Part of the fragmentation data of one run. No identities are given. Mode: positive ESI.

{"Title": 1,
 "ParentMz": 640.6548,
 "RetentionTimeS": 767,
 "peaks": [[541.2212, 1000], [442.2212, 636], [542.2238, 254], [443.2160, 164], [612.3814, 126], [540.5997, 124], [414.2556, 119], [445.2367, 106], [622.5914, 74], [415.2812, 57], [613.3112, 37], [543.1097, 29], [442.7054, 23], [444.0886, 21], [540.1111, 20], [599.2922, 20], [596.2764, 19], [295.0668, 18], [607.7097, 13], [446.2088, 13], [441.2879, 13], [346.1787, 13], [514.2609, 13], [623.3794, 12], [416.2020, 12], [427.0684, 12], [343.0523, 11], [315.2098, 10]]}

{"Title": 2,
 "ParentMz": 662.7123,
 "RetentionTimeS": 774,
 "peaks": [[462.2627, 1000], [548.3129, 919], [576.2711, 885], [549.2775, 852], [336.1711, 560], [434.2410, 496], [348.1722, 372], [530.2595, 282], [550.2838, 270], [449.2315, 255], [463.2647, 212], [563.2708, 206], [577.2665, 205], [634.3525, 172], [435.2780, 171], [337.1707, 116], [335.2279, 98], [450.2617, 97], [531.2830, 93], [464.1856, 84], [349.1670, 80], [218.0908, 77], [478.2497, 75], [551.2643, 70], [477.3244, 58], [635.3432, 56], [354.1765, 51], [416.2586, 51]]}

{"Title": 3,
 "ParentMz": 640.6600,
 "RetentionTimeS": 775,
 "peaks": [[541.2682, 1000], [442.2378, 514], [542.2218, 247], [443.2462, 202], [622.6002, 169], [612.3316, 145], [196.1377, 131], [414.2675, 89], [620.4969, 75], [442.8617, 58], [623.5407, 49], [527.2491, 48], [606.5626, 47], [415.2874, 46], [613.3409, 43], [214.1487, 39], [621.3636, 39], [427.2646, 37], [540.2907, 34], [296.3334, 28], [445.2456, 26], [607.4918, 20], [441.6782, 17], [619.6750, 17], [555.2098, 17], [543.2169, 13], [614.3005, 13], [528.3807, 12]]}

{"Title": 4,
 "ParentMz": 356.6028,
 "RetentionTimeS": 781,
 "peaks": [[338.3153, 1000], [296.3377, 511], [339.2819, 209], [297.3499, 125], [314.3735, 22], [340.3727, 14], [298.3279, 13], [282.2517, 10]]}

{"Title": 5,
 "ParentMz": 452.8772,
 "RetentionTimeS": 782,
 "peaks": [[309.1395, 1000], [411.1742, 738], [413.2217, 638], [310.3020, 528], [325.1569, 404], [295.1568, 307], [436.3021, 304], [433.1429, 268], [409.2663, 241], [449.9766, 240], [435.3083, 226], [297.1462, 209], [431.9099, 201], [450.3974, 193], [296.2749, 193], [434.3424, 184], [184.0760, 173], [431.2041, 155], [392.3238, 145], [184.2317, 144], [432.2462, 143], [433.7102, 135], [433.4062, 134], [432.4488, 126], [410.2691, 114], [408.3608, 110], [311.0686, 100], [393.2628, 99]]}

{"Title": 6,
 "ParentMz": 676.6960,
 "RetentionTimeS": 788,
 "peaks": [[562.2892, 1000], [476.2648, 930], [590.2484, 909], [448.2586, 620], [563.2724, 323], [477.2834, 308], [362.2152, 281], [544.2966, 279], [591.2958, 215], [449.2419, 215], [363.1509, 138], [545.3086, 131], [648.3839, 125], [577.2644, 117], [464.1431, 91], [463.2938, 90], [349.1892, 73], [478.2601, 62], [649.4012, 49], [364.2690, 48], [402.2522, 48], [492.1558, 45], [450.2220, 44], [350.2238, 44], [564.3329, 43], [546.3021, 38], [431.3505, 33], [606.1590, 32]]}

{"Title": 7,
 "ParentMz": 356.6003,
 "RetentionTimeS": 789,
 "peaks": [[338.3427, 1000], [296.3127, 501], [339.2893, 216], [297.3154, 210], [354.4014, 17]]}

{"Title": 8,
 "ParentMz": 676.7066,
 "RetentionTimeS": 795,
 "peaks": [[590.2587, 1000], [476.2550, 932], [562.2931, 923], [448.3078, 549], [563.2737, 448], [362.1933, 349], [449.2856, 309], [477.2469, 292], [591.3025, 245], [544.2751, 225], [648.3889, 142], [336.1262, 107], [478.3319, 77], [335.1133, 74], [549.2293, 70], [564.2725, 61], [577.3041, 59], [545.2591, 56], [350.1717, 55], [378.1831, 49], [363.2095, 49], [450.2529, 42], [464.2891, 40], [430.2617, 38], [492.2084, 38], [403.2659, 32], [657.2869, 31], [649.2811, 31]]}

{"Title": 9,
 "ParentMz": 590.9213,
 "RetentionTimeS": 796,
 "peaks": [[571.3075, 1000], [572.2907, 249], [479.4344, 219], [573.3335, 97], [480.3736, 82], [296.3269, 55], [574.4146, 42], [309.2764, 40], [504.4418, 36], [294.2262, 31], [554.3770, 28], [570.4468, 27], [240.1735, 24], [553.3936, 20], [478.4723, 19], [351.3938, 19], [589.2704, 16], [312.2206, 14], [528.3344, 14], [222.0856, 13], [292.3364, 13], [546.3276, 12], [545.4084, 12], [502.3335, 11]]}

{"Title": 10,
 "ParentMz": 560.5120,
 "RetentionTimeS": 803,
 "peaks": [[542.3488, 1000], [544.3096, 448], [296.3109, 419], [543.2795, 347], [314.3528, 285], [436.3896, 139], [297.3214, 134], [524.2859, 128], [422.4164, 117], [540.4293, 111], [247.1451, 87], [541.3518, 86], [352.3571, 60], [525.2920, 59], [353.3192, 57], [265.0658, 51], [502.3154, 47], [315.3183, 40], [516.2610, 39], [437.3965, 37], [526.2711, 37], [424.3763, 36], [221.0406, 35], [514.5292, 32], [246.0901, 31], [498.3804, 30], [423.3191, 24], [555.2129, 23]]}

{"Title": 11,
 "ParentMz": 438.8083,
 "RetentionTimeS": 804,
 "peaks": [[422.3427, 1000], [296.3124, 832], [420.3268, 497], [404.3498, 434], [313.1884, 430], [421.2819, 364], [378.3113, 184], [297.2976, 183], [324.2970, 175], [392.3326, 159], [338.2932, 153], [314.2141, 120], [341.1997, 111], [410.3380, 107], [394.3510, 106], [393.3470, 101], [327.1818, 98], [368.3335, 84], [354.3025, 82], [363.3211, 80], [311.2407, 77], [403.3450, 66], [309.1719, 58], [339.1799, 57], [380.3821, 47], [403.0222, 44], [411.3381, 41], [396.2546, 41]]}

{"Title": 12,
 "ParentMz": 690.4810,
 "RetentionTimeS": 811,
 "peaks": [[490.2896, 1000], [604.2996, 899], [576.3480, 889], [462.2932, 628], [577.3328, 387], [463.3189, 347], [376.2472, 330], [491.2683, 323], [558.3619, 313], [653.5081, 310], [605.2670, 292], [571.3741, 186], [654.4615, 182], [687.2802, 158], [662.4016, 151], [377.2485, 134], [688.3139, 124], [349.2091, 122], [563.3159, 83], [478.3313, 76], [350.1936, 76], [670.3362, 72], [492.3015, 71], [578.2777, 66], [655.4319, 61], [464.2306, 60], [444.2147, 59], [635.4677, 58]]}

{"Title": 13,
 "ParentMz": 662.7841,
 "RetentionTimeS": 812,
 "peaks": [[549.2627, 1000], [336.1530, 842], [380.3172, 440], [449.2119, 339], [550.2606, 158], [337.1564, 151], [551.2739, 127], [381.3150, 122], [218.0999, 114], [576.2654, 102], [354.1254, 85], [607.3081, 79], [462.2084, 69], [348.2410, 57], [644.4026, 55], [548.3191, 55], [450.2054, 51], [643.5712, 43], [467.3606, 38], [434.2665, 37], [618.3345, 35], [646.3649, 29], [543.3950, 29], [435.2452, 27], [219.0418, 27], [645.4617, 27], [577.2252, 26], [254.0839, 25]]}

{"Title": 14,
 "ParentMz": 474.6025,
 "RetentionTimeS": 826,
 "peaks": [[456.3073, 1000], [455.2872, 648], [457.3088, 243], [458.3703, 130], [363.2231, 94], [457.4966, 86], [428.4244, 75], [439.3115, 64], [438.2805, 62], [437.1886, 51], [459.2206, 51], [362.2091, 51], [291.7431, 50], [419.2028, 48], [430.3688, 48], [366.2715, 46], [317.2814, 44], [442.7102, 41], [463.8344, 39], [387.1833, 38], [411.2718, 37], [417.3154, 35], [265.2288, 35], [429.2867, 34], [466.2719, 34], [436.1780, 34], [389.2981, 32], [404.3971, 32]]}

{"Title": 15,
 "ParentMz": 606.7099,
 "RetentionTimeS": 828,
 "peaks": [[588.5952, 1000], [589.5745, 405], [586.5637, 170], [312.3577, 159], [310.2781, 131], [587.5880, 100], [338.3610, 82], [590.5289, 53], [326.2870, 52], [308.3579, 50], [336.2584, 42], [494.4160, 42], [313.3735, 34], [294.3186, 34], [352.3616, 27], [309.2892, 25], [538.3051, 22], [324.3674, 21], [292.2584, 21], [576.5820, 20], [311.3007, 20], [339.2991, 19], [596.8132, 18], [578.4078, 18], [570.4337, 18], [574.2269, 17], [564.0848, 17], [477.2783, 16]]}

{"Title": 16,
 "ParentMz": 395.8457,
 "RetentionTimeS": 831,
 "peaks": [[311.1946, 1000], [377.2452, 763], [293.2138, 324], [251.1775, 291], [269.1732, 273], [312.2512, 227], [378.2765, 202], [325.2240, 175], [307.2029, 166], [271.1986, 147], [253.1618, 87], [294.1946, 86], [335.2590, 77], [211.1461, 66], [252.1812, 66], [337.2406, 64], [237.1346, 63], [283.1791, 62], [241.1101, 60], [185.1664, 56], [270.2095, 52], [376.4026, 49], [297.2226, 49], [308.1741, 39], [215.1387, 39], [199.1556, 38], [295.2132, 36], [265.1495, 36]]}

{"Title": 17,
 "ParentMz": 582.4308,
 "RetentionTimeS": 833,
 "peaks": [[286.0126, 1000], [562.5422, 312], [522.5922, 291], [564.4355, 213], [287.0204, 181], [563.4606, 162], [565.3763, 135], [296.3456, 108], [523.5997, 84], [243.0240, 65], [565.0125, 42], [282.2297, 42], [563.7208, 39], [540.3563, 37], [283.1870, 35], [566.1878, 35], [324.3519, 35], [253.9805, 32], [494.2447, 32], [524.2910, 32], [545.5331, 30], [287.9926, 29], [451.2748, 28], [336.3221, 27], [255.1611, 26], [536.2057, 25], [572.4354, 23], [474.9255, 23]]}

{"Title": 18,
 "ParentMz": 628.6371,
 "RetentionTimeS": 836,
 "peaks": [[296.3314, 1000], [314.3404, 827], [610.4927, 303], [297.3267, 204], [315.2864, 160], [592.5255, 120], [611.5330, 72], [593.4807, 54], [294.3561, 45], [594.4399, 23], [283.2694, 14], [612.4787, 14], [608.4866, 13], [316.1170, 10]]}

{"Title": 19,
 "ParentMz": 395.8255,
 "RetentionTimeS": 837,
 "peaks": [[377.2839, 1000], [311.1715, 769], [376.3182, 598], [378.3490, 375], [293.1825, 331], [269.1547, 299], [251.1815, 173], [312.2399, 169], [307.2037, 144], [271.1218, 124], [241.1086, 105], [335.2162, 104], [325.2636, 98], [183.1212, 68], [185.1264, 61], [295.2197, 61], [265.1907, 60], [297.1073, 57], [367.2891, 56], [296.3298, 52], [252.2565, 52], [299.1444, 49], [325.0451, 48], [253.1041, 45], [199.0882, 45], [125.1122, 43], [213.0998, 41], [214.9944, 40]]}

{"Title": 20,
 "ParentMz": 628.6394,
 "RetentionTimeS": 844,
 "peaks": [[296.3217, 1000], [314.3365, 922], [610.5182, 326], [297.3478, 295], [611.4485, 246], [315.3066, 140], [592.4443, 136], [593.4532, 118], [609.4191, 98], [612.5067, 88], [608.5938, 78], [608.3171, 72], [294.2931, 41], [591.2405, 37], [415.3170, 37], [594.3652, 31], [318.2037, 29], [440.3864, 28], [552.2838, 28], [223.1415, 27], [355.1035, 27], [330.2624, 27], [269.2929, 26], [571.3519, 24], [590.3435, 24], [363.0910, 24], [435.3788, 24], [554.4125, 23]]}

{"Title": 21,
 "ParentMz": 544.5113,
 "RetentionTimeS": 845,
 "peaks": [[296.3065, 1000], [297.2936, 190], [526.3815, 162], [527.3306, 87], [352.3953, 65], [528.4100, 43], [312.3361, 31], [294.2937, 21], [394.4328, 21], [525.0701, 21], [314.3128, 20], [248.0529, 16], [243.0042, 15], [382.2507, 13], [500.4133, 13], [247.0475, 12], [395.2045, 12], [397.2404, 12], [535.7134, 12], [525.5648, 12], [364.1469, 12], [484.3912, 12], [310.3346, 11], [508.2620, 11], [490.4052, 11], [271.9855, 11], [498.2444, 11], [293.1756, 10]]}

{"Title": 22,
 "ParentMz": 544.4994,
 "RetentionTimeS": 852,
 "peaks": [[296.3365, 1000], [526.3839, 520], [528.2933, 284], [297.2917, 206], [527.3943, 197], [352.3380, 187], [524.9794, 182], [525.3542, 138], [526.0250, 105], [230.9879, 103], [484.2754, 55], [498.2823, 54], [508.2934, 54], [248.0072, 52], [499.2213, 47], [272.0611, 45], [295.3402, 44], [404.4108, 43], [403.2671, 41], [458.4548, 41], [502.4621, 41], [425.4890, 39], [528.4923, 39], [515.2661, 38], [500.4122, 38], [231.9118, 37], [233.0460, 36], [418.2581, 36]]}

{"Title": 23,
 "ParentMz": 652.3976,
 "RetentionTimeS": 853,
 "peaks": [[548.2812, 1000], [549.2885, 359], [634.2761, 164], [615.4243, 146], [635.2828, 81], [635.4822, 72], [604.5180, 57], [550.1989, 55], [297.0482, 54], [636.5325, 53], [593.3499, 53], [313.3036, 51], [420.1783, 46], [633.6271, 46], [606.3100, 44], [570.4697, 44], [605.3653, 42], [632.4949, 39], [404.2405, 36], [614.4852, 34], [584.4058, 33], [591.2397, 32], [575.3079, 32], [253.0477, 30], [196.0494, 29], [617.5349, 29], [641.8975, 29], [602.1458, 28]]}

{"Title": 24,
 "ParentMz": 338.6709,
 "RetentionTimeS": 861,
 "peaks": [[321.2869, 1000], [303.3090, 942], [322.2945, 224], [304.2256, 182], [135.1645, 130], [149.1344, 114], [163.1032, 107], [205.2620, 75], [247.2212, 65], [125.0826, 64], [177.1273, 61], [111.0850, 59], [121.1361, 57], [254.2201, 57], [107.1122, 52], [191.0818, 51], [123.1278, 50], [151.1722, 44], [268.2825, 40], [226.2133, 40], [282.3024, 39], [237.2938, 38], [167.0571, 36], [209.1172, 35], [219.1819, 35], [137.1180, 35], [320.2587, 34], [213.1649, 34]]}

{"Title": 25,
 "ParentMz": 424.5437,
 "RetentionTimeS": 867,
 "peaks": [[406.3413, 1000], [407.3651, 346], [364.3752, 286], [404.4141, 176], [405.3517, 162], [350.3882, 111], [296.3419, 99], [396.4388, 83], [408.4152, 69], [365.3493, 63], [128.0820, 38], [338.3334, 35], [378.2757, 35], [154.0920, 32], [297.2846, 28], [366.3748, 27], [389.3900, 23], [126.1303, 22], [397.3404, 20], [382.3139, 20], [237.0748, 19], [352.4049, 18], [361.2890, 17], [400.7460, 17], [387.3337, 17], [324.2411, 16], [353.2508, 15], [140.0660, 15]]}

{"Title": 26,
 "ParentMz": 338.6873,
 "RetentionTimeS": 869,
 "peaks": [[321.2468, 1000], [303.2731, 946], [296.2878, 336], [304.2343, 244], [135.0871, 162], [149.1691, 140], [209.0343, 137], [247.1583, 131], [322.2892, 131], [114.1221, 127], [251.2380, 123], [265.1179, 117], [152.9385, 117], [176.8349, 104], [183.0530, 95], [198.2399, 85], [268.1420, 85], [203.0841, 82], [219.1326, 79], [205.1389, 78], [309.2720, 75], [163.0438, 71], [191.0619, 71], [324.6799, 69], [200.1470, 63], [278.1470, 61], [237.0123, 59], [240.2732, 56]]}

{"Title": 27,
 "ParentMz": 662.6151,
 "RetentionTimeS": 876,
 "peaks": [[549.2529, 1000], [336.1274, 979], [449.2442, 246], [337.1453, 192], [550.2355, 178], [218.0606, 97], [354.2340, 79], [450.2023, 62], [551.2089, 47], [467.2299, 45], [489.2911, 30], [338.2247, 27], [406.2481, 22], [548.2709, 21], [236.0685, 21], [660.4253, 18], [218.2101, 17], [462.2419, 17], [642.4009, 17], [607.3248, 16], [451.1306, 15], [356.1781, 14], [355.1390, 14], [614.9742, 14], [552.2721, 14], [644.6515, 14], [628.1924, 14], [636.3727, 13]]}

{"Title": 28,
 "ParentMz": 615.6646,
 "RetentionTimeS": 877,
 "peaks": [[335.1838, 1000], [195.0617, 264], [336.2010, 201], [596.3594, 154], [557.4098, 143], [570.1462, 109], [321.1725, 96], [558.4744, 82], [415.1787, 77], [303.1613, 75], [571.3301, 67], [599.4097, 60], [537.3632, 55], [597.2535, 52], [196.0388, 51], [597.4653, 49], [598.2643, 48], [277.2877, 45], [304.1311, 45], [358.0871, 40], [550.1198, 40], [559.3635, 38], [579.2463, 34], [322.1785, 32], [397.1266, 30], [422.3652, 29], [353.2408, 28], [572.0951, 28]]}

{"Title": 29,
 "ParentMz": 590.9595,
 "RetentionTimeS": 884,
 "peaks": [[312.3225, 1000], [572.6509, 345], [338.3208, 333], [294.2754, 323], [573.6226, 214], [313.3132, 174], [296.3411, 150], [339.3685, 55], [295.3348, 54], [548.5687, 53], [297.3442, 47], [562.6100, 43], [574.4185, 36], [306.3576, 30], [314.2182, 23], [311.3556, 22], [570.6769, 19], [455.1155, 18], [571.6165, 16], [574.5863, 16], [322.2736, 16], [352.2709, 15], [251.8058, 14], [563.4040, 14], [239.1688, 14], [270.0532, 14], [212.2717, 14], [335.3084, 13]]}

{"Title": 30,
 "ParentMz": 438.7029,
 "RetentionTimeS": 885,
 "peaks": [[296.3302, 1000], [392.3038, 529], [420.3537, 318], [422.3974, 273], [421.3811, 253], [410.3417, 223], [394.3568, 170], [374.3146, 159], [160.0462, 149], [324.3517, 149], [314.2933, 131], [411.3568, 102], [338.3983, 102], [297.2976, 93], [299.2885, 87], [142.1116, 84], [322.3406, 65], [352.4180, 65], [350.3358, 65], [402.3421, 63], [408.2577, 62], [315.1169, 61], [140.8344, 57], [366.3675, 56], [380.2822, 53], [210.0455, 52], [158.0791, 49], [239.1073, 47]]}

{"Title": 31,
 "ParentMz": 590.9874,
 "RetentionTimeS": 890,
 "peaks": [[312.3317, 1000], [572.5960, 413], [338.3145, 410], [294.3120, 275], [313.3120, 200], [296.2987, 178], [573.5787, 149], [333.1730, 123], [339.3575, 77], [589.3508, 57], [562.6234, 57], [297.3209, 55], [574.4883, 50], [574.2799, 47], [295.2158, 46], [310.3499, 38], [546.3976, 35], [334.3721, 33], [545.2714, 32], [352.2305, 26], [324.3045, 25], [348.3427, 22], [320.2249, 22], [298.2551, 21], [571.4579, 21], [572.1327, 18], [574.6302, 18], [461.2538, 18]]}

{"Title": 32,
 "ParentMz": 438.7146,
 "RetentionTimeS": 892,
 "peaks": [[296.3040, 1000], [338.2940, 895], [420.3042, 741], [392.3495, 499], [339.3800, 389], [421.3435, 315], [366.2913, 217], [297.3387, 214], [393.3513, 198], [410.3285, 166], [422.4615, 163], [396.3229, 142], [314.2124, 106], [367.3342, 95], [406.3659, 95], [142.0901, 89], [380.2966, 71], [422.2446, 69], [381.3524, 66], [408.3249, 62], [382.4015, 61], [419.3100, 60], [365.2158, 55], [311.2158, 54], [410.5027, 52], [374.1982, 52], [352.2722, 49], [394.2574, 48]]}

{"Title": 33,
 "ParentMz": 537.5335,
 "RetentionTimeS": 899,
 "peaks": [[255.1116, 1000], [497.1933, 237], [296.3033, 222], [197.0546, 90], [256.1338, 69], [213.0707, 68], [518.4015, 67], [479.3837, 45], [297.1173, 38], [519.4633, 34], [517.3621, 34], [520.4054, 31], [441.1624, 30], [448.3859, 29], [483.3030, 26], [464.3159, 26], [491.2754, 26], [349.1625, 24], [364.2432, 22], [215.1421, 22], [420.2745, 21], [199.0941, 21], [471.2407, 19], [324.2320, 19], [494.1793, 19], [214.0219, 18], [526.8030, 16], [381.4407, 16]]}

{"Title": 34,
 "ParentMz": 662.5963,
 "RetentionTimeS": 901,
 "peaks": [[549.2717, 1000], [336.1494, 886], [449.2255, 305], [550.2435, 197], [337.1476, 175], [218.0963, 124], [354.1725, 82], [551.2996, 74], [489.3014, 63], [450.2527, 55], [236.0858, 39], [495.1951, 34], [338.1249, 29], [462.2039, 28], [460.4577, 24], [576.2521, 20], [643.4376, 19], [406.2715, 18], [355.1538, 17], [467.1977, 16], [219.1685, 16], [600.4327, 16], [405.1400, 15], [607.2142, 14], [451.2302, 13], [496.1342, 13], [533.1683, 12], [491.3116, 12]]}

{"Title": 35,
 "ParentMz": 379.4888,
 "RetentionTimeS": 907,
 "peaks": [[267.1192, 1000], [295.1949, 938], [323.2217, 752], [309.1718, 731], [153.0259, 722], [281.2261, 641], [253.1831, 626], [239.1074, 459], [181.0755, 355], [177.1456, 336], [139.0751, 335], [141.0424, 319], [296.2003, 268], [240.0813, 246], [125.0446, 237], [195.0555, 227], [151.0531, 197], [254.1599, 189], [351.2160, 184], [159.0532, 171], [131.0840, 168], [165.0640, 161], [293.2154, 153], [111.0528, 138], [161.0292, 137], [167.0563, 131], [209.1196, 131], [117.0850, 127]]}

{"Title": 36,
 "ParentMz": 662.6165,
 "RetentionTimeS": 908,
 "peaks": [[549.2500, 1000], [336.1077, 996], [449.2347, 334], [550.2643, 256], [337.1584, 207], [218.0921, 185], [354.1512, 89], [450.2084, 73], [489.2548, 69], [338.1907, 38], [551.1681, 37], [405.2645, 34], [607.2826, 33], [551.3421, 32], [236.0558, 30], [219.1476, 28], [548.2800, 26], [467.1151, 22], [543.2761, 21], [434.1837, 19], [618.3285, 19], [335.2405, 19], [495.1253, 18], [462.3334, 18], [472.3932, 18], [467.4973, 17], [535.1470, 17], [581.2933, 16]]}

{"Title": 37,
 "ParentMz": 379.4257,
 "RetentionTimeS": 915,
 "peaks": [[293.1564, 1000], [253.1342, 418], [307.1687, 336], [295.2256, 331], [294.1394, 309], [251.1550, 268], [309.2556, 250], [195.0701, 248], [239.1150, 217], [197.1060, 216], [183.0986, 161], [157.1068, 160], [297.2013, 141], [252.1451, 123], [323.2427, 122], [283.2076, 114], [171.1499, 109], [159.1252, 108], [227.1240, 106], [199.1055, 101], [225.1768, 96], [125.0830, 94], [213.1836, 92], [321.2452, 91], [155.0504, 89], [281.1431, 89], [266.2080, 88], [177.0665, 86]]}

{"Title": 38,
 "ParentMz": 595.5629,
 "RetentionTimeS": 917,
 "peaks": [[313.1510, 1000], [255.1661, 321], [271.0717, 238], [314.2201, 145], [577.2302, 123], [576.4741, 80], [578.1925, 64], [254.0716, 60], [535.2972, 49], [296.3621, 42], [576.9814, 39], [422.5057, 39], [212.9609, 37], [194.0773, 36], [535.4567, 36], [550.3514, 34], [450.4190, 30], [537.3796, 30], [575.3199, 29], [559.3221, 27], [579.3230, 26], [283.0228, 25], [273.0925, 24], [272.1557, 24], [398.4239, 23], [549.3031, 23], [256.1314, 23], [300.8841, 22]]}

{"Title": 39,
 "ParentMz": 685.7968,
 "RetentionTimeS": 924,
 "peaks": [[640.2457, 1000], [641.3162, 439], [196.1093, 216], [617.4247, 130], [515.2860, 110], [545.4380, 103], [642.4753, 98], [666.4026, 94], [303.2094, 89], [391.0407, 81], [616.5213, 79], [667.4485, 76], [371.0844, 71], [214.0691, 64], [427.3655, 61], [405.0841, 59], [357.1153, 58], [623.0333, 57], [666.8383, 56], [346.1475, 55], [354.9597, 55], [364.3657, 54], [198.9280, 52], [388.9916, 52], [639.3661, 50], [629.4182, 48], [571.3972, 46], [644.4549, 44]]}

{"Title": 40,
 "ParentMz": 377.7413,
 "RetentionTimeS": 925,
 "peaks": [[293.1552, 1000], [251.1509, 403], [294.1664, 307], [307.2592, 265], [253.1454, 259], [297.2391, 194], [283.1458, 144], [183.1114, 130], [252.1780, 122], [197.1655, 93], [335.1808, 85], [254.1997, 83], [227.1359, 82], [269.1945, 82], [213.1822, 72], [155.0746, 70], [237.0956, 70], [211.1421, 69], [209.1124, 68], [195.1168, 64], [265.1985, 62], [225.0959, 59], [223.0822, 57], [311.2437, 55], [185.1567, 54], [239.1744, 51], [279.1513, 48], [241.1714, 46]]}

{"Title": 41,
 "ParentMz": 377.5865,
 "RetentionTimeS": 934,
 "peaks": [[293.1866, 1000], [251.1680, 344], [294.2214, 332], [195.1057, 197], [237.1336, 147], [252.1391, 139], [155.0551, 138], [307.2314, 128], [253.0570, 128], [297.2231, 127], [291.1734, 112], [183.0671, 105], [199.0412, 102], [213.1457, 91], [322.1952, 83], [151.0549, 76], [283.2387, 71], [179.0843, 65], [227.1303, 63], [332.2093, 62], [279.1880, 62], [335.1295, 61], [209.0935, 61], [308.1854, 60], [333.2100, 58], [107.0842, 57], [185.1623, 56], [143.0146, 52]]}

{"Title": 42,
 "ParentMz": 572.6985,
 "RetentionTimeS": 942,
 "peaks": [[366.3076, 1000], [296.3306, 789], [554.3309, 610], [555.3533, 513], [314.3390, 509], [418.3835, 417], [436.3430, 245], [367.3379, 238], [556.4047, 227], [528.4039, 217], [492.3688, 213], [510.4483, 209], [536.3568, 189], [511.4463, 185], [432.3520, 169], [297.3241, 140], [537.4458, 129], [474.3879, 105], [419.4336, 99], [408.3151, 83], [538.3373, 81], [450.3003, 77], [512.4216, 73], [437.2845, 73], [312.3584, 73], [527.4387, 66], [493.3859, 66], [467.4316, 64]]}

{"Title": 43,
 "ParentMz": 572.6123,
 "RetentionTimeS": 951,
 "peaks": [[366.3022, 1000], [554.4142, 977], [296.3225, 909], [314.3610, 600], [556.4502, 511], [418.3553, 490], [555.2800, 486], [556.2474, 312], [297.2913, 297], [512.4521, 294], [510.4320, 279], [367.2579, 276], [312.3448, 275], [420.3582, 271], [553.3890, 239], [432.3326, 236], [315.2469, 207], [536.3522, 194], [419.4102, 191], [492.3477, 186], [511.4305, 182], [527.2905, 181], [291.0522, 172], [324.2854, 170], [187.0295, 156], [452.4080, 151], [545.5358, 147], [555.9263, 147]]}

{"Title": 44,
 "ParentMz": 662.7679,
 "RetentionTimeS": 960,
 "peaks": [[549.2468, 1000], [336.1539, 752], [449.1883, 286], [550.2537, 258], [337.1273, 220], [218.0900, 120], [551.3022, 102], [354.1605, 97], [450.1999, 64], [607.3464, 38], [467.2573, 26], [495.1928, 22], [462.2520, 20], [608.3964, 19], [562.3640, 18], [355.2325, 17], [236.1461, 16], [338.1348, 15], [543.3513, 15], [219.0133, 13], [545.3034, 12], [576.2396, 12], [576.3960, 12], [254.1442, 12], [550.9284, 11], [237.0424, 11], [331.1785, 11], [590.4702, 11]]}

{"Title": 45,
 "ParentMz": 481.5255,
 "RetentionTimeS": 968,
 "peaks": [[355.1378, 1000], [464.3327, 436], [283.0909, 426], [462.4518, 400], [408.3096, 365], [465.3282, 363], [463.3438, 326], [450.3141, 255], [239.1012, 221], [325.2567, 200], [404.3897, 192], [436.2599, 190], [187.0221, 184], [380.2842, 174], [410.2848, 155], [284.9283, 149], [437.4149, 139], [340.1470, 131], [363.3669, 130], [446.3044, 130], [382.4162, 127], [464.5689, 126], [435.2708, 122], [445.1715, 117], [424.4501, 113], [439.2405, 109], [454.2265, 109], [356.3174, 105]]}

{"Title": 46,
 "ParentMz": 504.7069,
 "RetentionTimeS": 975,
 "peaks": [[486.4265, 1000], [487.4441, 449], [444.4429, 413], [296.2974, 229], [445.4109, 181], [364.3706, 124], [349.1143, 113], [488.4238, 101], [366.4004, 71], [458.4784, 65], [352.3517, 65], [489.1746, 58], [390.2973, 57], [338.3008, 52], [420.3880, 51], [476.5068, 40], [430.4100, 40], [468.3633, 40], [208.0198, 39], [407.3545, 38], [338.1208, 35], [446.3986, 35], [336.2204, 35], [391.4009, 33], [448.2657, 33], [389.3261, 32], [351.3122, 29], [192.1154, 28]]}

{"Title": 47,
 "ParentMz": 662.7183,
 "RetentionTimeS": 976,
 "peaks": [[549.2471, 1000], [336.1507, 965], [449.2260, 314], [550.2402, 184], [337.1323, 183], [218.0797, 94], [551.3051, 73], [450.2133, 65], [354.2018, 64], [236.1138, 55], [219.1199, 23], [451.2201, 21], [607.2803, 19], [543.3145, 19], [338.1260, 17], [467.2212, 16], [511.1706, 15], [495.2947, 15], [618.2844, 14], [570.2104, 14], [462.1468, 14], [436.1215, 12], [615.4052, 12], [464.2310, 10], [552.2962, 10]]}

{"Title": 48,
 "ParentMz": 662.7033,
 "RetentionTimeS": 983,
 "peaks": [[549.2238, 1000], [336.1373, 979], [449.2150, 374], [550.2603, 322], [337.1558, 159], [218.0699, 132], [551.3033, 74], [354.2055, 74], [450.2050, 64], [338.1155, 56], [607.2999, 34], [236.1613, 29], [496.2928, 27], [467.1745, 25], [646.3262, 23], [552.2537, 22], [618.3082, 21], [480.9099, 19], [384.0228, 18], [219.1013, 18], [196.1616, 18], [324.2538, 16], [548.2593, 15], [349.1159, 14], [631.4195, 13], [644.1513, 13], [197.0532, 13], [616.7721, 12]]}

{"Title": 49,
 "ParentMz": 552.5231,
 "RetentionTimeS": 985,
 "peaks": [[257.0347, 1000], [256.0139, 769], [229.0465, 673], [230.0438, 246], [186.0396, 232], [258.1749, 178], [535.4304, 117], [536.3475, 108], [494.2871, 105], [213.9727, 102], [534.2477, 96], [213.0188, 93], [187.0158, 91], [242.0354, 90], [467.1145, 90], [255.1515, 84], [438.4095, 83], [522.3475, 79], [493.2984, 76], [212.0214, 74], [452.2965, 71], [312.1344, 69], [411.1611, 68], [295.2746, 66], [408.3618, 61], [480.2483, 61], [476.5122, 60], [254.2264, 59]]}

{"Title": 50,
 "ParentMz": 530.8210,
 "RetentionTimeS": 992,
 "peaks": [[512.4232, 1000], [513.4155, 372], [364.3817, 196], [390.4293, 173], [420.3987, 137], [470.4518, 137], [484.3981, 122], [471.4124, 119], [514.4000, 74], [402.3749, 69], [297.3555, 68], [391.3764, 66], [351.3409, 60], [456.4794, 60], [324.3461, 56], [448.4306, 55], [392.3166, 50], [495.4513, 48], [352.3795, 48], [494.4894, 47], [338.3811, 44], [403.4002, 39], [472.5178, 38], [216.1327, 34], [348.4028, 31], [367.3507, 30], [234.0182, 30], [485.4642, 29]]}

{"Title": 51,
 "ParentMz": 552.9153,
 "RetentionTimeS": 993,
 "peaks": [[324.2466, 1000], [496.3737, 755], [450.4117, 282], [256.0775, 260], [229.0076, 220], [257.0679, 210], [380.3205, 188], [534.3933, 155], [382.3459, 152], [507.3507, 138], [449.2487, 99], [508.2905, 93], [322.2833, 89], [241.0040, 88], [258.1006, 81], [366.3101, 69], [536.5723, 62], [449.0261, 60], [205.0739, 54], [296.2775, 51], [384.4414, 50], [215.0697, 49], [452.3465, 48], [381.3436, 46], [230.0495, 43], [369.2718, 41], [484.3345, 40], [537.3341, 40]]}

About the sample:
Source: Fungi
Instrument: amaZon X
Preparation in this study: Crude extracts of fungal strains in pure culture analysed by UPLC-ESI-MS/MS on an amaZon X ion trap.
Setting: root endosphere isolate
Method: UPLC-ESI-MS/MS, amaZon X
Material: crude extract of pure fungal culture
Dataset: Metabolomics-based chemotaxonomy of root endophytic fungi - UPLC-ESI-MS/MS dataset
